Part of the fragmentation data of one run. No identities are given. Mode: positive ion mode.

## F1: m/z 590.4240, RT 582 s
165.0891	100
429.3742	17
166.0925	13
587.5547	12
588.5484	6
587.4143	4
430.3699	4
587.5099	4
137.0961	3
177.0883	3
205.1149	3

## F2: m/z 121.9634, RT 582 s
121.9658	100
122.0944	80
122.0722	70

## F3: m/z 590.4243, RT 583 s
165.0894	100
587.5481	19
588.5650	15
429.3761	11
166.0897	10
177.0901	8
205.1161	5
430.3697	4
179.1051	4
206.1255	3
587.4540	3

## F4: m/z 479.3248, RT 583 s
479.3244	100
98.9827	14
435.3605	8
124.9355	8
311.1431	4
151.0797	3
268.1705	3
459.2722	3
161.1355	3
177.1066	3
267.1602	3
425.1713	3
116.9918	3
477.4092	2
142.9489	2
167.0700	2
227.2037	2
233.1591	2
134.0859	2
177.0824	2
281.1341	2
357.2794	2
437.9900	2
120.1462	2

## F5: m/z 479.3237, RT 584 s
479.3243	100
98.9830	19
311.1371	7
435.3652	6
436.3605	6
267.1708	5
124.9341	4
293.0685	4
80.9733	3
477.3345	3
421.8465	3
345.2357	2
355.2773	2
356.2994	2
445.1208	2
160.9561	2
372.9723	2
168.0385	2
302.2486	2
247.1245	2
271.0918	2
476.3203	2
191.0998	2
205.0353	2
243.1216	2
186.8933	2
327.0138	2
241.0685	2

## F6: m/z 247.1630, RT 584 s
124.0855	100
247.1656	16
148.0831	10
125.0882	5
189.1082	4
104.0049	4
165.1159	4
147.0139	4
173.9951	4
206.1386	4
83.0594	3
88.0721	3
158.0718	3
162.9022	3

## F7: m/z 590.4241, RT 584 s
165.0896	100
587.5493	14
166.0934	13
429.3764	11
588.5555	9
590.4230	6
179.1083	5
525.2877	4
531.4904	4
205.1160	3

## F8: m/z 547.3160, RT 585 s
479.3261	100
545.3619	27
480.3332	26
165.0939	11
116.1112	10
544.4225	10
547.3219	10
545.4375	10
202.0945	10
116.0762	9
383.2801	9
179.0553	8
313.8581	7
478.1169	7
545.2731	7
238.8224	7
343.0736	6
117.0729	6
224.9840	6
389.1335	6
385.2302	6
99.9584	6
497.3498	6
427.2752	5
479.1138	5
126.0221	5
304.2567	5
394.2473	5

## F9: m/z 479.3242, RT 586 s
479.3240	100
98.9829	14
267.1737	3
436.3643	3
194.2338	2
406.4931	2
398.2041	2
477.3206	2
229.0845	2
435.2202	2
435.3474	2
200.1952	2
311.1336	1
147.0509	1
413.3361	1
460.9852	1
133.0835	1
175.0394	1
211.0357	1
348.9325	1
392.3072	1
431.3540	1
82.9409	1
124.9304	1
437.3463	1
477.2114	1
397.0310	1
134.0909	1

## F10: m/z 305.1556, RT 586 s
305.1546	100
212.2418	26
168.0366	7
190.0584	7
175.1286	6
192.0299	6
104.0072	5
155.9610	5
213.2457	5
214.2408	5
190.0241	5
170.0288	5
228.0428	4
262.1507	4
233.0768	3
246.1894	3
303.1345	3
303.1751	3
176.0841	3
185.1136	3

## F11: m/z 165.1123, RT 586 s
124.0853	100
165.1111	76
83.0577	27
123.0790	9
149.0695	8
121.0529	7
84.0430	6
108.0726	5
122.0680	5
148.0828	5
125.0731	4
137.0842	4

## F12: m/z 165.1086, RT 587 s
124.0857	100
125.0934	21
83.0610	20
148.0842	11
137.0890	7
147.0570	7
79.0529	7
129.0302	5
123.0664	5
108.0360	5
149.0692	5

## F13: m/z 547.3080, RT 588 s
479.3232	100
547.3053	20
480.3254	13
545.3661	11
545.4388	9
352.7992	8
211.0448	6
259.8898	6
544.4631	6
544.9556	6
243.9416	6
165.0928	6
172.9804	5
245.0929	5
456.9475	5
544.5673	5
110.0682	5
285.8181	5
502.5215	5
507.0098	5
280.0977	4
488.3609	4
520.3287	4
529.2307	4
545.4751	4
281.2933	4
379.0360	4
167.9194	4

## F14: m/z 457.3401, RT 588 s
457.3466	100
455.3448	17
147.0129	12
454.3396	8
299.0048	8
315.3293	8
217.0784	7
283.1541	7
318.9971	7
160.1188	6
389.2335	6
454.9891	6
216.9208	6
289.1609	5
332.1096	5
233.0223	5
305.1619	5
395.0126	4
162.9946	4
123.0545	4
290.9574	4
222.9733	4
250.8577	4

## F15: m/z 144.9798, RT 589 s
121.9647	100
144.9802	27
131.9620	21
104.0441	3

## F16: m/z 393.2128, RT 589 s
393.2094	100
226.9477	22
158.9625	18
391.1917	14
363.2804	8
352.2319	8
323.2530	7
168.0347	7
333.2102	7
355.0996	7
340.8409	5
101.0687	5
87.9780	5
90.9764	4
320.1330	4
227.1012	4
161.0207	4
255.0174	4

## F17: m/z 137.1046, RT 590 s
137.1055	100
109.0759	14
121.0602	14
95.0566	9
81.0416	8
96.0677	5

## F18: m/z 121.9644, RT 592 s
121.9623	100
122.0956	38
121.0890	23
122.0556	11

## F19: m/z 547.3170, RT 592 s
479.3240	100
547.3176	20
480.3323	16
545.3763	12
479.2697	6
142.9395	5
481.3310	5
311.1293	5
545.4231	5
165.0873	5
243.9497	4
116.0708	4
544.4644	4
544.3837	4
211.0378	4
275.8869	4
363.9486	4
365.0023	4
497.3396	4
124.9345	3
192.9799	3
369.0955	3
295.9633	3
310.3315	3
396.7945	3
545.4592	3

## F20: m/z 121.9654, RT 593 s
121.9633	100
122.0952	89
122.0708	25
121.0753	17

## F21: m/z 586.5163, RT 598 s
586.5184	100
583.9088	10
584.4277	10
566.5577	10
250.8406	9
203.1596	8
583.3876	7
137.0960	7
582.8937	7
371.2133	6
584.0199	6
284.2680	6
584.3714	5
352.8938	5
582.8246	5
403.3050	5
416.0971	5
234.0253	5
248.8473	5
255.2471	5
381.2195	5
252.8785	5
370.9521	5
371.2404	5
446.4571	5
153.0955	4
158.9601	4
205.0466	4

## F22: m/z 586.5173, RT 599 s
586.5193	100
583.3828	14
584.4194	10
352.8856	9
584.5569	8
584.8995	8
298.3112	7
584.7153	6
81.0296	5
541.1485	5
570.9338	5
385.0235	5
153.0215	5
176.0648	5
566.5353	5
567.5735	5
584.3607	5
584.2676	4
215.1193	4
342.2461	4
450.9928	4
541.2768	4
218.9150	4
331.2098	4
543.9635	4
548.3208	4
583.4752	4
95.0839	4

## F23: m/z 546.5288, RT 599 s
479.3238	100
480.3295	27
264.2636	25
546.5222	12
544.3914	10
266.2760	6
543.3821	6
283.2776	6
311.1110	6
311.1359	6
410.0876	5
481.3371	5
124.9355	5
400.9927	4
231.1939	4
543.3509	4
543.4522	4
107.9678	4
412.9612	4
507.3658	4
81.0306	4
485.3682	4
489.9768	4
380.9989	3
498.1101	3
498.3813	3
211.0407	3
389.1285	3

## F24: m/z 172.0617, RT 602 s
130.0596	100
131.0621	6
100.1080	6
113.0735	6
157.0731	5

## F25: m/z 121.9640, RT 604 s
121.9641	100
78.0298	15

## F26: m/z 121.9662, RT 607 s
121.9631	100
95.0554	9

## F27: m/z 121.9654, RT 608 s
121.9648	100
116.0048	16
92.9293	8
107.0683	8

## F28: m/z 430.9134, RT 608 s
226.9509	100
158.9624	26
90.9763	22
429.2784	22
415.2550	17
98.9842	17
162.9975	15
226.9228	12
207.0892	10
210.8833	9
163.1074	8
295.1525	8
174.0917	8
415.2151	8
228.9542	8
168.0314	7
167.0676	7
190.0143	7
429.3642	7
80.9459	6
190.9651	6
156.0112	6
161.0136	5
240.9707	5
322.9635	5
427.4157	5
297.0010	5
366.8743	5

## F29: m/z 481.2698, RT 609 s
479.3242	100
481.2640	23
124.9352	12
311.1298	8
479.2684	5
177.0786	4
303.1644	3

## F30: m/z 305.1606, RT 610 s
212.2354	100
190.0131	84
303.3128	70
168.0338	58
117.0675	54
303.1335	54
158.9099	53
162.1047	53
198.0861	53
91.0506	51
113.0528	51
257.9976	42
170.0317	40
92.0570	39
158.9617	39
165.0631	39
147.0146	37
170.9608	35
258.1582	35
213.2418	32
146.9971	30

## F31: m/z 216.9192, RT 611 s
90.9736	100
80.9451	75
137.0712	51
149.0139	48
160.1061	43
162.1195	41
87.9750	38
215.2336	27

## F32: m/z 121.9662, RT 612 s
121.9648	100
95.0563	9
83.9202	7

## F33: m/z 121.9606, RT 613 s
96.0791	100

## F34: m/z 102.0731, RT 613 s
101.0697	100
102.0724	21
102.1267	18

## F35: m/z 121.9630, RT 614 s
121.9652	100
106.0643	7

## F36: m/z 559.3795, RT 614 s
559.3811	100
557.3780	21
556.4261	16
87.0460	15
557.5123	14
537.1177	12
117.0882	12
168.0391	12
281.2952	11
510.5322	11
96.8663	10
546.4543	10
158.9598	9
163.1407	9
124.0849	9
254.0507	9
557.2815	9
125.0821	8
202.0907	8
122.0684	7
159.1399	7
515.3116	7
232.0130	7
436.9948	7
111.0799	7
515.9165	7
519.2728	7
555.8882	7

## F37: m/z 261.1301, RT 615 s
261.1319	100
148.0473	11
192.9286	10
177.0864	8
202.1173	8
158.9615	8
214.1063	7
203.1181	6
217.1295	6

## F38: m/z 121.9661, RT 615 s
121.9637	100
80.9387	10

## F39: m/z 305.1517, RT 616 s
190.0203	100
212.2359	40
303.1460	40
168.0378	37
162.9977	30
92.0571	29
195.9620	27
87.9761	21
104.0072	21
123.0517	21
212.2103	16

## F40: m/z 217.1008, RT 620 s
217.1029	100
80.9463	20
135.0898	6
176.0926	5
189.1015	5
90.9736	5
158.9586	5
175.0979	5
108.9761	5
185.0831	5

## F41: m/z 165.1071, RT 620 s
124.0843	100
165.1104	69
83.0543	19
125.0707	15
81.0397	10
82.0274	10
123.0976	8
123.0680	7

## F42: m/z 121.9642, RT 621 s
121.9642	100
108.0650	9
94.0629	8

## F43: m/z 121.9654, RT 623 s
121.9643	100
95.0455	11

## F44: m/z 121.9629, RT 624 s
121.9657	100
83.0637	9
95.0590	5

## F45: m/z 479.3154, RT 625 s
98.9819	100
311.1332	77
314.0728	43
241.0890	41
476.1806	39
313.0532	36
124.9401	33
227.9483	30
437.9573	30
313.1477	27
320.1053	24
477.7703	22
311.1028	21
344.2299	21
195.9670	20
267.1219	19
298.0993	19
477.3159	19
175.9543	17

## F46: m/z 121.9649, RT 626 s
121.9650	100
122.0677	16
122.0969	8
121.0729	7

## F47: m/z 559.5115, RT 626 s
559.5178	100
226.9458	10
158.9594	8
515.3010	7
149.0127	7
430.0992	7
437.2370	7
190.0239	6
227.9531	6
314.0298	6
421.3770	6
171.9957	6
298.9897	6
306.2737	6
353.1457	6
434.9870	6
557.3704	6
349.2422	6
410.9971	5
474.2658	5
87.9769	5
154.0631	5
333.1133	5
159.1173	5
273.0326	5
457.2829	5
471.3333	5
553.3533	5

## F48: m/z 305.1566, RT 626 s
305.1547	100
170.0292	10
190.0175	10
168.0377	8
258.0103	8
281.7268	7
104.9969	5
82.0235	4
303.2289	4
80.9488	4
168.0154	4
212.2385	4
222.0867	4
133.0705	3
155.9629	3
170.9552	3
215.0087	3
267.1466	3
213.2336	3

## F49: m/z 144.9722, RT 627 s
121.9641	100
131.9603	39
123.9639	3

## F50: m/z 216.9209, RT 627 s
80.9476	100
158.0957	63
90.9757	48
86.0583	40
95.0433	32
201.1215	30
215.2601	30
148.9316	23
216.9224	20

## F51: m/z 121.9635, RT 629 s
121.9656	100
82.0661	7

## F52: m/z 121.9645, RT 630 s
121.9650	100
108.0487	6
82.0643	5

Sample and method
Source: Homo sapiens
Instrument: maXis impact HD
Extract: 90% ethanol-water
Method: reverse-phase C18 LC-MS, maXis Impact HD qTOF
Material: stool (fecal swab)
Project: American Gut Phase 1 - Metabolomics
MassIVE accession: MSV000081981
